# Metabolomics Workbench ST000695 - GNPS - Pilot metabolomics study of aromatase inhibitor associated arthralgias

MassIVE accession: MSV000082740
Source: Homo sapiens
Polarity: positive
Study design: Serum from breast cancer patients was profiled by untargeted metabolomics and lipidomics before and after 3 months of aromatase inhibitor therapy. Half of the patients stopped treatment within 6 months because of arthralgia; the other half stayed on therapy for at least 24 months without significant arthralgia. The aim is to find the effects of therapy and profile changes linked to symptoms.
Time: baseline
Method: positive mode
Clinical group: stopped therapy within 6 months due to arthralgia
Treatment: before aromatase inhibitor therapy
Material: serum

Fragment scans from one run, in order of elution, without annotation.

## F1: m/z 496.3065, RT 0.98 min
496.3072:100
479.3475:1
479.1264:5
461.3629:1
438.2084:1
437.1956:4
437.1735:1
436.1664:2
397.2054:7
283.1772:2
263.1254:3
241.2131:1
230.2484:1
197.1877:3
195.0361:1
119.0881:3
100.1123:15
83.0884:1

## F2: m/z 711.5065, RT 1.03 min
711.5062:100
703.0027:3
702.9915:5
313.2383:1
307.7289:1
203.1612:4
191.1265:2
189.1486:1
177.1095:2
173.1194:2
161.1172:2
159.1358:3
89.0595:2

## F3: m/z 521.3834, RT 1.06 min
521.3852:100
519.7454:6
512.8705:38
504.3556:4
504.2397:50
424.3355:3
217.1791:2
203.1649:4
195.0360:2
191.1282:4
159.1388:4
147.1037:4
145.1250:3
133.0879:3
103.0740:3
101.0976:3
89.0626:3
59.0504:5

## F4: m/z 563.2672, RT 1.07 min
563.2715:100
561.2822:1
557.3890:2
546.2642:2
503.2890:1
503.2392:2
443.1176:2
378.1032:1
337.2086:2
195.0339:11
191.1239:1
189.1487:1
145.1210:1
116.9662:3
59.0718:2
59.0618:9

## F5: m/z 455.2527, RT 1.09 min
455.2485:100
401.9792:7
59.0622:51

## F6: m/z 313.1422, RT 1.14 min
313.1393:52
268.1744:9
215.1441:26
205.0848:45
159.0807:12
153.1234:3
149.0230:100
121.0302:8
107.0899:3
91.0547:79
65.0393:10

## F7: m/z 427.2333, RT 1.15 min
427.2382:100
418.3101:9
410.0968:2
324.3255:10
283.1438:3
186.2184:2
59.0623:26

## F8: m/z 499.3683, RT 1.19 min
499.3683:94
490.8701:100
482.3713:47
373.9693:4
351.2389:4
217.1759:10
205.1426:18
189.1485:9
159.1383:11
133.0870:10
115.1112:9
103.0782:4
101.1007:6
100.1151:4
59.0631:8
59.0497:18

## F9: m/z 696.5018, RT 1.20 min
696.4996:100
688.0023:3
687.9737:7
358.2186:51
274.2732:2
145.1255:2
133.0825:3
103.0768:5
89.0614:2

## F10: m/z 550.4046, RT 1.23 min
550.4034:100
541.8973:37
533.3701:11
533.2552:28
515.4033:5
477.2201:6
399.1805:18
358.2237:4
219.1591:8
205.1476:4
203.1652:7
161.1185:7
159.1372:6
133.0788:6
119.0841:11
119.0495:8
103.0773:5
89.0602:5

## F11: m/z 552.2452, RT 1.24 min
552.2401:12
543.3872:3
499.3830:6
494.3188:9
358.2161:64
274.2746:17
195.0346:100
184.0743:4
152.9888:3
116.9680:16
58.0676:4

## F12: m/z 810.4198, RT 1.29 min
810.4130:5
793.5156:5
616.1699:27
414.2274:5
397.1993:100
263.1256:6

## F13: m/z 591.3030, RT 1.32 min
589.4797:5
574.2552:4
574.2218:4
532.2521:100
531.2504:10
531.2267:9
449.1439:5
416.2155:8
393.0884:8
386.2806:7
195.0356:93
146.9841:7
116.9675:9
104.1070:9
59.0622:8

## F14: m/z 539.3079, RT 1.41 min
504.4182:46
502.3400:100
473.1898:9
455.1960:82
337.2708:67
319.1957:14
240.1026:44
217.0132:12
184.0761:58
104.1080:55

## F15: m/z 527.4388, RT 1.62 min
527.4365:100
525.7312:5
509.2982:3
509.2632:3
483.1645:6
469.3368:3
469.3169:2
386.2825:6
351.2273:3
333.3108:8
328.2094:12
327.2016:4
195.0385:6
166.0625:3
133.0899:2
104.1072:3
89.0634:2
59.0629:17

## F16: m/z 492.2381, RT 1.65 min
492.2390:100
475.3792:12
475.2947:34
419.2324:26
392.7445:5
384.2367:3
384.2229:2
365.1654:2
363.1713:58
307.1150:16
251.0459:20
133.0903:2
59.0632:62

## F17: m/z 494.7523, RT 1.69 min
477.2292:37
477.2061:25
435.1821:47
435.1613:53
379.1152:44
228.9964:9
184.0743:100
59.0626:4

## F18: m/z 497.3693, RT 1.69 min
495.7537:4
479.3324:50
420.2606:2
314.2757:7
185.0761:31
184.0729:100
124.9994:6
105.1102:7
104.1075:24
86.0970:5

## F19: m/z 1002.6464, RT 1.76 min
1002.6591:100
991.6727:15
924.5528:1
754.9860:1
534.2908:2
518.3196:4
510.3510:1
497.3438:1
496.3402:8
478.3300:1
459.2496:1
184.0721:1
104.1080:1

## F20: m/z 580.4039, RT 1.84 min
580.4053:17
522.3553:100
504.3462:5
184.0732:11
104.1076:2

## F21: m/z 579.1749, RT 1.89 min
549.1863:5
549.1547:100
534.2843:5
521.3465:4
519.3260:9
438.7397:12
433.1472:11
385.2935:81
378.0994:7
377.0868:6
355.2040:5
335.1780:8
299.2693:5
298.2762:6
279.1121:6
147.0218:5
117.0101:25
59.0618:12

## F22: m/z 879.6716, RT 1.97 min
879.6712:14
599.4340:100
337.2065:16
319.1949:53

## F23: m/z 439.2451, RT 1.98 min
439.2495:17
379.2169:21
337.2065:21
319.1943:100
263.1266:2

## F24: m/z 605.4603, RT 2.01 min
411.0489:3
325.2102:100
217.0198:3
59.0623:3

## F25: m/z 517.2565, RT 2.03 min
458.2805:100
195.0400:33
119.0868:50
105.0723:32
59.0622:12

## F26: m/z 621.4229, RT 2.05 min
621.4179:100
619.4995:2
577.1683:1
576.1525:7
563.2474:4
562.3159:1
522.3724:2
522.3492:5
505.2690:1
466.2003:3
458.1976:2
427.0103:2
341.1917:1
341.1839:2
341.1750:2
185.0742:1
184.0753:7
89.0626:1

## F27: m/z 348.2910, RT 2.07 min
348.2941:100
331.2575:8
331.1759:6
331.1579:6
307.1975:4
235.1534:20
235.1441:3
220.1286:10
151.0934:1
113.0574:9

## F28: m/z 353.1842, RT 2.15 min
353.1887:100
336.2982:15
297.1185:1
293.0036:5
232.9912:2
215.0788:1
211.0477:2
161.1288:2
159.0182:3
148.8868:3
147.1185:7
121.0990:1
109.1036:2
83.0872:1
83.0510:11
81.0683:2
69.0814:1
55.0561:1

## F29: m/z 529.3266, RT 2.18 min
529.3323:100
512.1927:7
499.7849:5
492.2804:2
473.1006:7
456.1339:5
455.1367:5
408.8762:4
329.2048:15
328.2005:4
184.0748:10
133.0883:1
104.1108:9
60.0833:3

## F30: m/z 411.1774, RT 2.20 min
411.1808:100
394.2271:36
351.2227:12
304.6965:17
296.1953:17
296.1711:5
232.9875:9
217.0202:40
195.0377:4
150.0258:11
149.0249:26
135.0765:6
133.0660:98
124.0798:5
105.0698:10
59.0621:6

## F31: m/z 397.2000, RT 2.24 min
397.2001:100
380.3312:7
380.2202:4
356.2278:9
356.1927:9
315.1660:18
314.2137:12
313.2066:9
296.2004:17
295.1955:11
263.1262:10
262.1563:6
199.1097:7
175.0094:4
173.1025:4
149.0239:8
135.0858:6
119.0871:61

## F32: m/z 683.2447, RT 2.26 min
683.2452:100
627.1790:3
623.4426:2
445.0198:3
427.0101:17
324.9021:2
195.0364:84
116.9689:6

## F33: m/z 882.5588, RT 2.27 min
569.2391:2
553.2607:4
550.2972:3
549.3035:5
533.2786:7
532.2678:6
531.2727:5
394.3527:100
377.3264:59
195.1233:32

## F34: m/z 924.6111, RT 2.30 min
924.6146:6
864.6459:3
847.6224:4
668.2476:3
548.3032:4
546.3612:3
531.2733:6
435.3678:3
411.0617:4
394.3528:100
377.3265:58
195.1234:30

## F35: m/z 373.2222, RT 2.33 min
356.2853:6
356.1908:8
355.2432:4
355.2171:16
338.3191:4
338.3061:11
333.1653:4
332.1909:6
331.2103:11
315.1616:13
313.2090:23
313.1930:5
295.1956:100
284.2650:5
175.0023:4
172.9936:4
134.1029:4
133.1005:5

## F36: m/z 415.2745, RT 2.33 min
373.2268:8
355.2183:30
331.2194:4
313.2058:42
295.1949:100
119.0862:4

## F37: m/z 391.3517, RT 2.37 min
391.3528:100
295.1948:4
283.1537:3
283.1418:1
279.1674:4
279.1485:4
197.0396:8
196.0356:11
195.0439:5
167.0336:3
149.0238:34
113.1309:4
59.0638:62
57.0735:3

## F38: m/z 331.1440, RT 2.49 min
331.1452:100
313.1225:15
273.0117:26
255.0004:6
251.1517:5
242.1996:3
237.1652:7
236.1203:10
235.1489:62
225.0720:6
220.1234:53
219.1199:16
205.0910:8
149.0242:7
119.0872:6
116.9764:3
116.9701:5
91.0561:2

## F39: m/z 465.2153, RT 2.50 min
465.2167:20
331.1468:100
313.1320:6
281.1006:6
251.1387:3
237.1685:18
235.1719:6
235.1488:96
225.0657:6
223.1452:20
220.1244:37
208.1263:3
205.0955:3
197.0694:12
145.1028:3
131.0843:10
119.0862:4
117.0669:2

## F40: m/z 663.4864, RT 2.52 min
603.4643:100
381.2327:10
339.2211:27
321.2098:90

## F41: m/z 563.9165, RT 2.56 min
505.2469:15
504.2706:19
504.2511:42
459.2162:9
422.7886:100
323.2372:4
240.1022:8
184.0678:6
104.1099:8

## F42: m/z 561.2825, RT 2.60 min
561.2860:100
544.2283:1
543.4701:1
501.2708:1
501.2561:1
441.1668:1
441.1505:1
321.2404:2
59.0624:12

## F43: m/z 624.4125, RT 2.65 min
624.4098:100
607.4893:3
589.4808:12
564.3116:1
564.2937:4
562.3342:4
562.3110:1
525.4691:1
525.3588:4
506.2941:4
504.2385:2
465.1910:2
430.3753:2
295.2304:1
185.0719:2
184.0840:2
184.0762:2
59.0638:25

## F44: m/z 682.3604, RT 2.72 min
682.3633:100
637.3026:23
581.2407:10
525.1785:2
337.0266:1

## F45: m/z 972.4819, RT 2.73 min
972.4822:20
654.3323:25
637.3060:100
581.2432:13

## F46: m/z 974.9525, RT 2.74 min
974.9622:71
966.4511:4
659.2859:60
656.3334:5
655.3359:5
654.3311:20
641.3132:3
640.3196:10
639.3118:19
638.3083:24
637.3049:100
583.2467:4
582.2484:4
581.2437:15
525.1813:3

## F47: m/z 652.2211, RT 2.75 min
635.2902:100
579.2260:6
322.2090:3
321.2114:6
184.0726:11

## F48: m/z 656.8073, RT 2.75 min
656.8106:6
654.3287:4
639.3106:100
638.3085:3
637.3050:24
583.2474:38
582.2468:9
581.2435:8
527.1861:8
526.1829:4
525.1796:2

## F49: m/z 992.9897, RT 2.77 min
992.9843:4
932.7055:3
696.5811:3
695.3989:4
695.3501:85
682.3621:3
659.2732:7
654.3235:29
638.3151:3
637.3521:8
637.2972:100
581.2384:10
525.1806:3
355.3478:2
59.0611:4

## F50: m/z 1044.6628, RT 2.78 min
1044.6543:7
984.5525:11
984.5098:17
974.9182:4
660.2783:3
654.3305:3
637.2949:2
408.3666:100
391.3412:49
195.1234:18

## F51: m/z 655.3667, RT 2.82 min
638.3078:100
637.3030:4
582.2458:35
581.2415:7
526.1831:7
525.1796:3

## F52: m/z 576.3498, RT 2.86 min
531.2743:100
411.1803:6
397.2008:13
307.1181:4
263.1282:11
133.0650:5
119.0861:32

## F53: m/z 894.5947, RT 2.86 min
894.6006:17
548.2938:2
531.2736:15
364.3426:100
347.3155:44
151.0966:37

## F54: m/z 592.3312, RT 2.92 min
592.3294:18
575.4657:20
575.2899:10
557.4564:20
539.4455:4
531.2724:8
433.1545:100
403.3558:3
377.0911:42
321.0298:7
279.2299:2
119.0845:2
59.0624:2

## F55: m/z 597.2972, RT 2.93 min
595.5461:7
579.5197:7
579.4941:11
562.4871:60
561.4855:33
561.4621:6
537.2787:50
534.4792:6
525.4646:15
455.1378:100
403.2051:27
317.2538:18
299.2560:9
294.1737:6
281.2505:13
263.2402:24
195.0318:11
59.0621:53

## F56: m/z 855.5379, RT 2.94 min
855.5256:78
735.2726:6
735.2592:3
705.3961:6
577.3269:4
553.2596:100
325.2721:83
279.0954:10
184.0712:2

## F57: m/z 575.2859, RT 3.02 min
557.4569:24
539.4480:10
531.2685:4
521.4351:3
515.3344:4
515.2474:4
493.3446:2
433.3304:4
433.1552:100
403.3561:3
377.0899:21
335.1812:20
321.0276:8
279.1188:11
271.2065:5
223.0626:4
215.1496:3
143.1475:3

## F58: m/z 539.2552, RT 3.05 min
539.2523:100
522.4145:4
521.3893:5
521.3740:4
483.1892:17
483.1473:1
479.1930:3
253.1190:2
231.0784:9
231.0333:3
185.0727:2
184.0713:13
175.0165:6
159.0804:29
144.0578:2
131.0838:2
107.0496:4
104.1085:4

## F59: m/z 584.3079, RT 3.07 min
584.3116:100
567.4526:15
543.3667:5
539.2573:81
537.5252:3
483.1823:8
371.2257:14
295.2275:2
279.2357:5
231.0812:18
220.1807:4
219.1786:2
195.0441:3
175.0152:7
159.0811:22
131.0833:4
107.0505:4
89.0606:3

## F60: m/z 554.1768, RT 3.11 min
554.1756:20
537.1503:10
519.1356:5
420.1861:11
419.1808:5
371.1015:100
355.0701:68
341.0178:3
299.0619:3
297.0833:5
285.0084:3
281.0496:21
266.9995:15
225.0429:3
223.0628:23
207.0321:5
73.0483:3
